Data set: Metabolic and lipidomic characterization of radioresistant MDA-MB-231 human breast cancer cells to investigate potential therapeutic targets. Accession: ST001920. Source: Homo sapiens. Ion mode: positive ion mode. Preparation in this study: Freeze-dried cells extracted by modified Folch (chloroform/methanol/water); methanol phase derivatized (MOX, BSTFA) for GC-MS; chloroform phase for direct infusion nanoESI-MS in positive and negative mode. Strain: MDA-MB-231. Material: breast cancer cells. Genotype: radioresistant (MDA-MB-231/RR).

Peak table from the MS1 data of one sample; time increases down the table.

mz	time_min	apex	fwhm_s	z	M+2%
825.0	0.31	2.5e4	11	-	-
796.2	0.31	2.4e4	4	-	-
625.6	0.31	1.9e4	4	-	-
784.6	0.31	4.1e4	13	-	-
1009.8	0.31	3.4e4	1	-	-
685.3	0.31	2.3e4	6	-	-
776.8	0.31	2.1e4	1	-	-
1040.6	0.31	2.0e4	3	-	-
484.9	0.31	1.9e4	2	-	-
762.1	0.31	3.9e4	5	-	-
782.6	0.31	3.8e4	5	-	-
609.8	0.31	3.6e4	10	-	-
774.6	0.31	2.9e4	6	-	-
835.3	0.31	2.4e4	2	1	-
778.0	0.31	2.3e4	4	-	-
826.8	0.31	2.1e4	9	-	-
671.4	0.31	2.0e4	2	-	-
1014.2	0.32	3.5e4	3	-	-
608.8	0.32	3.4e4	12	-	-
595.9	0.32	2.6e4	7	-	-
822.8	0.32	2.5e4	6	-	-
1041.7	0.32	2.3e4	3	-	-
810.9	0.32	2.2e4	1	-	-
734.0	0.32	2.1e4	2	1	-
827.6	0.32	2.0e4	3	-	-
707.5	0.32	2.0e4	2	-	-
733.6	0.32	3.4e4	4	-	-
810.5	0.32	3.0e4	6	-	-
622.7	0.32	2.9e4	2	-	-
1029.2	0.32	2.3e4	1	-	-
823.9	0.32	2.3e4	4	-	-
676.3	0.32	2.0e4	5	-	-
894.8	0.32	2.6e4	3	-	-
615.0	0.32	2.6e4	13	1	-
831.9	0.32	2.3e4	5	-	-
640.9	0.32	2.1e4	4	-	-
721.7	0.32	2.0e4	2	-	-
579.1	0.32	4.0e4	2	1	-
703.4	0.32	2.9e4	6	-	-
822.8	0.32	2.6e4	8	-	-
504.6	0.32	2.5e4	8	-	-
780.4	0.32	2.3e4	5	1	-
523.3	0.32	2.2e4	3	-	-
656.2	0.32	2.1e4	1	-	-
792.3	0.32	2.1e4	5	-	-
843.2	0.32	2.1e4	4	1	-
752.3	0.32	2.1e4	4	-	-
795.3	0.32	1.9e4	2	-	-
808.6	0.33	3.3e4	6	-	-
783.6	0.33	2.7e4	9	-	-
799.0	0.33	2.7e4	7	-	-
1031.3	0.33	2.6e4	2	-	-
684.1	0.33	2.6e4	6	-	-
480.5	0.33	2.0e4	2	-	-
758.4	0.33	4.1e4	2	-	-
746.7	0.33	3.7e4	4	1	-
625.0	0.33	3.0e4	4	-	-
782.7	0.33	3.0e4	2	-	-
798.5	0.33	2.9e4	11	-	-
586.1	0.33	2.8e4	7	-	-
795.4	0.33	2.6e4	10	-	-
704.6	0.33	2.5e4	2	-	-
1007.8	0.33	2.3e4	2	-	-
707.6	0.33	2.3e4	2	-	-
719.5	0.33	2.2e4	8	-	-
608.3	0.33	2.1e4	1	-	-
830.6	0.33	2.0e4	6	-	-
1170.7	0.33	2.0e4	1	-	-
799.8	0.33	3.5e4	2	-	-
797.1	0.33	2.6e4	5	-	-
806.3	0.33	2.4e4	11	-	-
832.6	0.33	2.3e4	3	-	-
718.2	0.33	2.2e4	2	1	-
772.9	0.33	2.2e4	5	-	-
823.3	0.33	2.1e4	9	-	-
1036.6	0.33	3.3e4	8	-	-
796.7	0.33	2.3e4	2	-	-
1018.9	0.33	2.0e4	1	-	-
595.4	0.33	3.8e4	1	-	-
730.5	0.33	2.6e4	2	-	-
812.3	0.33	2.6e4	15	-	-
987.4	0.33	2.3e4	3	-	-
591.8	0.33	2.3e4	2	-	-
630.9	0.33	2.2e4	4	-	-
809.2	0.34	2.9e4	3	-	-
706.5	0.34	2.9e4	7	-	-
721.4	0.34	2.7e4	6	-	-
773.2	0.34	2.2e4	2	-	-
843.7	0.34	2.1e4	3	-	-
575.8	0.34	3.4e4	1	-	-
809.4	0.34	2.7e4	18	-	-
811.5	0.34	2.6e4	7	-	-
750.4	0.34	2.4e4	7	-	-
1039.5	0.34	2.2e4	3	-	-
1038.1	0.34	2.1e4	8	-	-
704.3	0.34	2.1e4	5	-	-
583.0	0.34	2.0e4	6	-	-
768.4	0.34	3.7e4	7	-	-
830.6	0.34	2.2e4	4	-	-
532.3	0.34	3.4e4	5	-	-
